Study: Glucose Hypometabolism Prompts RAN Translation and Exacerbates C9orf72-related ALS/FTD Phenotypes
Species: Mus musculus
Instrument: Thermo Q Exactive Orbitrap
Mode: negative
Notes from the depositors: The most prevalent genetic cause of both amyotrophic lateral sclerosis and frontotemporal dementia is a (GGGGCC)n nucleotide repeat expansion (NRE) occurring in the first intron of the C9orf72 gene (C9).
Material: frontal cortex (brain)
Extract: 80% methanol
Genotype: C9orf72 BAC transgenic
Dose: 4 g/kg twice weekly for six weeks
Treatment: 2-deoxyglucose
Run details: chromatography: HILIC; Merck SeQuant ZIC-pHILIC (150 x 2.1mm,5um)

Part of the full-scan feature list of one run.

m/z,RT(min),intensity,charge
155.002,0.33,8.6e5,-
155.002,0.47,8.9e5,-
89.024,0.92,7.8e5,-
89.024,1.27,7.8e5,-
155.002,1.52,8.3e5,-
89.024,1.56,7.5e5,-
155.002,1.86,8.0e5,-
89.024,1.88,7.6e5,-
155.002,1.95,8.1e5,-
155.002,2.12,8.2e5,-
88.004,2.12,5.3e5,-
89.024,2.14,7.3e5,-
168.989,2.16,2.5e6,1
212.979,2.16,2.0e6,1
349.002,2.47,9.7e5,1
121.029,2.65,9.8e5,1
333.007,2.70,1.6e6,1
200.986,2.78,1.3e6,1
143.108,2.85,1.9e6,1
155.002,2.92,7.5e5,-
514.284,2.94,4.0e6,1
171.103,2.94,9.1e5,1
89.024,3.03,6.8e5,-
211.010,3.16,1.5e6,1
89.024,3.20,7.3e5,-
112.980,3.20,4.8e5,-
112.986,3.25,1.2e8,-
155.002,3.25,8.0e5,-
174.986,3.29,8.3e5,1
112.953,3.31,7.4e5,-
248.960,3.33,6.0e5,1
112.985,3.35,1.6e8,1
226.978,3.35,6.3e6,1
194.988,3.35,5.0e5,-
112.982,3.41,1.3e6,-
112.982,3.41,1.1e6,-
155.002,3.41,7.9e5,-
112.955,3.41,4.9e5,-
88.004,3.43,4.8e5,-
121.041,3.47,5.7e5,1
117.019,3.47,4.9e5,-
128.035,3.62,1.5e6,-
137.024,3.75,8.0e5,1
89.024,3.79,6.3e5,-
89.024,4.06,6.6e5,-
155.002,4.09,7.7e5,-
89.024,4.20,6.1e5,-
131.071,4.25,7.9e5,1
155.002,4.27,7.4e5,-
89.024,4.27,6.1e5,-
155.002,4.45,7.0e5,-
89.024,4.52,6.4e5,-
155.002,4.54,7.3e5,-
155.002,4.63,7.6e5,-
89.024,4.72,6.2e5,-
111.020,4.74,1.1e7,1
130.087,4.76,5.2e5,-
205.071,4.80,6.3e5,1
233.103,4.94,2.3e6,1
155.002,4.94,7.9e5,-
89.024,5.11,7.1e5,-
129.019,5.13,6.8e5,-
88.004,5.13,5.7e5,-
541.171,5.23,5.2e6,-
190.054,5.27,3.2e6,1
533.186,5.27,2.6e6,1
457.151,5.27,6.3e5,1
348.092,5.27,6.2e5,1
88.004,5.27,4.9e5,-
326.110,5.29,8.1e7,1
134.047,5.29,2.7e7,1
266.089,5.29,1.5e7,1
302.066,5.29,9.2e6,1
329.085,5.29,2.7e6,1
542.175,5.29,1.2e6,1
117.056,5.29,9.0e5,-
121.029,5.29,7.5e5,-
129.019,5.29,7.0e5,-
135.044,5.29,4.6e5,-
540.175,5.31,1.2e6,-
155.002,5.33,8.4e5,-
89.024,5.33,7.3e5,-
130.087,5.35,5.5e5,-
117.056,5.39,1.8e6,1
112.052,5.72,5.1e6,1
155.002,5.76,8.7e5,-
155.002,5.91,9.0e5,-
89.024,5.98,7.3e5,-
243.062,6.02,1.6e7,1
279.039,6.02,5.6e6,1
306.058,6.02,2.7e6,1
111.020,6.02,1.1e6,1
495.117,6.02,4.7e5,1
303.083,6.04,4.4e6,1
487.131,6.04,7.3e5,1
325.065,6.04,6.2e5,1
89.024,6.08,7.2e5,-
267.048,6.17,1.3e6,1
133.992,6.17,5.9e5,1
151.061,6.19,1.1e6,1
137.035,6.19,6.5e5,1
303.024,6.21,6.2e5,-
155.002,6.23,1.0e6,-
379.100,6.23,5.4e5,1
330.043,6.23,5.1e5,1
135.031,6.31,3.1e7,1
293.052,6.31,1.8e6,1
130.087,6.31,6.2e5,-
89.024,6.35,7.9e5,-
192.033,6.37,8.2e5,1
102.020,6.37,5.7e5,1
217.034,6.39,5.7e5,1
146.908,6.41,4.8e5,-
208.986,6.44,1.9e6,1
96.970,6.46,7.5e5,-
89.024,6.50,9.7e5,-
115.040,6.65,4.9e5,1
164.071,6.67,1.4e7,1
192.033,6.67,7.2e5,1
164.986,6.71,1.7e6,1
236.005,6.71,6.7e5,1
155.002,6.73,1.4e6,-
103.040,6.73,7.3e5,1
228.993,6.73,6.2e5,-
149.057,6.73,5.4e5,1
89.024,6.75,9.8e5,-
368.168,6.77,1.1e6,1
173.009,6.79,7.5e5,-
239.066,6.83,3.6e6,1
263.111,6.86,5.4e6,1
266.085,6.86,2.1e6,-
203.090,6.86,1.6e6,1
143.057,6.86,4.6e5,1
89.024,6.88,9.3e5,-
130.087,6.90,1.5e7,1
155.002,6.90,1.5e6,-
131.090,6.90,9.7e5,1
87.009,6.90,6.8e5,-
226.996,6.92,1.9e6,1
254.015,6.94,1.2e6,-
471.170,6.98,4.5e5,1
189.034,7.00,1.8e6,-
110.976,7.02,4.8e5,-
381.061,7.02,4.6e5,1
87.009,7.04,8.7e5,1
118.918,7.04,6.1e5,-
132.012,7.06,3.4e6,1
155.002,7.06,1.4e6,-
89.024,7.08,1.0e6,-
330.069,7.08,5.8e5,1
557.136,7.10,4.5e5,1
535.154,7.12,2.6e6,1
410.130,7.12,9.3e5,1
667.219,7.12,5.6e5,1
267.073,7.14,4.0e7,1
110.976,7.14,1.7e6,-
486.184,7.14,1.6e6,1
303.050,7.14,1.4e6,1
392.120,7.14,1.1e6,1
309.112,7.14,9.6e5,1
437.214,7.14,7.6e5,1
349.076,7.14,5.7e5,1
322.077,7.16,6.3e5,1
268.070,7.16,4.6e5,-
218.103,7.18,5.0e7,1
399.138,7.18,8.2e6,1
350.168,7.18,2.9e6,1
88.040,7.20,4.5e5,-
71.025,7.22,9.7e6,-
191.087,7.22,9.7e5,-
191.078,7.26,1.6e8,1
131.057,7.26,3.3e7,1
71.025,7.26,1.1e7,1
192.075,7.26,2.1e6,1
132.061,7.26,1.1e6,1
148.073,7.26,6.2e5,-
262.152,7.26,5.3e5,1
132.054,7.26,5.0e5,-
177.063,7.26,4.6e5,-
167.034,7.28,2.2e6,1
117.019,7.30,7.3e5,1
292.126,7.34,1.9e6,1
160.061,7.34,1.6e6,1
305.074,7.34,4.8e5,1
128.035,7.36,4.9e6,1
89.024,7.36,1.2e6,-
147.030,7.38,1.2e6,1
130.051,7.38,9.0e5,-
141.017,7.40,4.3e6,-
129.019,7.40,3.1e6,1
217.003,7.40,2.2e6,-
142.998,7.40,1.4e6,1
112.988,7.40,8.6e5,1
352.088,7.40,4.8e5,1
173.009,7.42,3.9e6,1
221.089,7.42,2.1e6,1
197.044,7.42,1.3e6,1
99.009,7.42,1.0e6,1
233.030,7.46,2.5e6,1
155.002,7.48,1.9e6,-
190.036,7.48,1.1e6,1
311.099,7.48,1.1e6,1
275.122,7.48,1.0e6,1
111.009,7.48,8.8e5,1
208.986,7.48,8.2e5,1
347.025,7.48,7.9e5,1
203.090,7.48,5.5e5,1
365.036,7.48,5.2e5,1
335.143,7.50,3.2e6,1
236.004,7.50,7.0e5,1
166.018,7.52,5.6e6,1
274.981,7.58,4.5e5,-
242.078,7.60,8.9e5,1
226.996,7.64,4.2e6,1
254.015,7.64,2.7e6,1
203.082,7.64,2.2e6,-
165.077,7.64,1.6e6,1
148.044,7.66,4.4e6,1
181.050,7.66,2.9e6,1
373.077,7.66,9.8e5,1
103.040,7.68,2.4e6,1
196.028,7.68,5.4e5,1
89.024,7.70,1.3e6,-
121.029,7.70,7.7e5,-
155.002,7.72,1.9e6,-
340.070,7.72,5.6e5,1
178.018,7.76,4.8e5,1
160.061,7.80,1.6e6,1
71.025,7.80,8.0e5,-
364.158,7.80,5.1e5,1
263.111,7.86,6.3e7,1
203.090,7.86,2.1e7,1
143.057,7.86,1.5e7,1
131.057,7.86,6.3e6,1
467.207,7.86,3.4e6,1
239.066,7.86,2.7e6,1
266.085,7.86,2.3e6,1
407.186,7.86,1.9e6,1
264.108,7.86,1.2e6,-
71.025,7.86,9.7e5,-
347.154,7.86,5.5e5,1
204.086,7.86,4.6e5,-
89.024,7.88,4.4e7,-
407.175,7.88,5.3e5,-
130.087,7.90,8.2e5,-
293.121,7.96,9.5e6,1
89.001,7.96,7.1e5,-
115.021,7.98,6.6e5,-
270.975,7.98,6.4e5,-
89.024,8.00,4.8e8,1
187.042,8.00,7.0e7,1
186.045,8.00,1.8e7,1
221.012,8.00,1.7e6,-
201.038,8.02,8.0e5,-
179.056,8.04,3.1e6,1
171.027,8.04,1.3e6,1
187.035,8.04,4.6e5,-
89.024,8.06,5.1e8,1
125.001,8.06,7.2e5,-
247.013,8.06,6.0e5,1
288.986,8.08,1.4e6,-
89.024,8.10,4.6e8,-
263.041,8.10,5.0e5,1
87.009,8.12,1.1e6,-
103.040,8.12,9.6e5,-
142.998,8.16,5.5e5,-
116.072,8.18,6.1e6,1
365.153,8.18,1.2e6,1
117.019,8.20,6.5e5,-
335.143,8.22,9.0e6,1
275.122,8.22,2.1e6,1
155.002,8.22,1.9e6,-
282.084,8.22,1.4e6,1
215.089,8.22,9.5e5,1
89.047,8.22,9.1e5,-
175.024,8.22,7.9e5,1
311.099,8.22,6.2e5,1
338.118,8.22,5.2e5,1
114.056,8.24,3.6e6,1
101.024,8.24,5.3e5,1
119.035,8.26,5.4e6,-
87.009,8.26,1.0e6,-
147.030,8.28,7.3e5,-
89.024,8.30,1.6e8,-
226.996,8.30,1.5e6,-
99.009,8.30,7.5e5,1
228.993,8.30,5.1e5,-
217.083,8.32,1.5e6,1
222.134,8.34,2.6e6,1
151.061,8.34,1.1e6,1
142.998,8.38,1.2e6,-
151.026,8.40,2.0e7,1
119.035,8.42,6.5e6,1
280.068,8.44,1.6e6,1
320.062,8.46,7.0e6,1
302.051,8.46,3.9e6,1
152.002,8.46,1.5e6,-
142.998,8.46,1.5e6,1
319.078,8.46,7.1e5,1
128.035,8.48,3.6e7,1
155.002,8.52,2.2e6,1
129.038,8.52,1.9e6,1
407.175,8.52,1.4e6,1
155.010,8.54,1.4e6,1
111.020,8.54,7.7e5,1
123.902,8.54,4.5e5,-
146.082,8.56,5.0e5,1
220.119,8.58,1.3e6,1
286.078,8.58,5.8e5,1
352.124,8.60,1.5e6,1
89.024,8.62,5.0e7,1
222.134,8.62,3.9e6,1
223.082,8.62,9.5e5,1
349.125,8.62,4.8e5,1
208.119,8.64,2.0e6,1
89.024,8.66,5.0e7,1
187.072,8.66,3.6e6,1
283.078,8.70,5.3e5,1
254.015,8.72,9.9e6,1
236.004,8.72,2.8e6,1
253.031,8.72,5.8e5,1
91.003,8.76,1.9e6,-
105.019,8.78,1.3e6,1
180.066,8.80,5.5e6,1
202.987,8.80,9.7e5,1
91.003,8.82,1.9e6,1
112.985,8.82,1.1e6,-
219.014,8.82,5.5e5,1
163.025,8.82,4.9e5,-
140.986,8.82,4.7e5,-
146.046,8.85,2.5e6,1
338.073,8.85,6.3e5,1
127.001,8.89,1.2e6,-
144.030,8.89,5.3e5,1
226.996,8.91,2.8e6,-
208.986,8.91,4.7e5,1
185.022,8.97,3.9e6,1
377.049,8.97,1.3e6,1
228.993,8.97,8.8e5,1
89.024,9.05,2.5e7,-
189.040,9.05,1.5e6,1
155.002,9.10,2.1e6,-
181.072,9.12,1.3e6,1
157.036,9.12,1.1e6,1
124.991,9.14,1.9e7,1
317.018,9.14,2.3e6,1
298.956,9.14,9.3e5,-
90.028,9.14,7.1e5,-
75.009,9.24,5.3e5,-
173.056,9.24,5.0e5,1
141.017,9.35,3.6e6,-
188.905,9.35,2.6e6,1
215.837,9.35,1.2e6,-
126.905,9.37,4.8e7,-
318.932,9.37,1.2e7,1
300.870,9.37,2.6e6,-
444.643,9.37,2.4e6,1
300.921,9.37,2.1e6,1
316.739,9.37,1.3e6,-
448.638,9.37,9.1e5,-
378.847,9.37,8.1e5,1
317.948,9.37,5.2e5,1
217.836,9.39,5.6e5,-
366.989,9.41,1.3e6,1
172.958,9.41,9.5e5,-
152.996,9.43,1.4e6,1
155.002,9.45,2.8e6,-
121.029,9.45,9.1e5,-
89.024,9.47,1.5e7,-
88.040,9.47,2.0e6,-
306.968,9.47,4.6e5,1
254.015,9.49,9.2e5,1
239.077,9.49,4.6e5,1
242.080,9.51,9.7e5,1
316.116,9.53,5.1e6,1
252.066,9.53,1.1e6,1
142.998,9.53,5.1e5,-
239.115,9.53,4.7e5,1
132.030,9.57,2.1e6,1
387.165,9.57,1.8e6,1
89.024,9.59,1.4e7,-
181.029,9.59,6.6e5,1
343.050,9.61,5.9e5,1
88.040,9.63,3.6e7,1
283.113,9.63,1.2e6,1
149.045,9.63,9.7e5,1
189.088,9.63,5.6e5,1
261.131,9.65,6.6e6,1
654.339,9.65,7.5e5,1
304.078,9.65,5.5e5,-
785.409,9.65,4.5e5,1
130.062,9.67,7.9e7,1
88.040,9.67,3.7e7,1
131.065,9.67,3.7e6,1
392.201,9.67,2.7e6,1
105.019,9.67,1.4e6,1
131.059,9.67,8.5e5,1
212.065,9.67,7.0e5,-
523.270,9.67,5.0e5,1
166.039,9.67,4.7e5,-
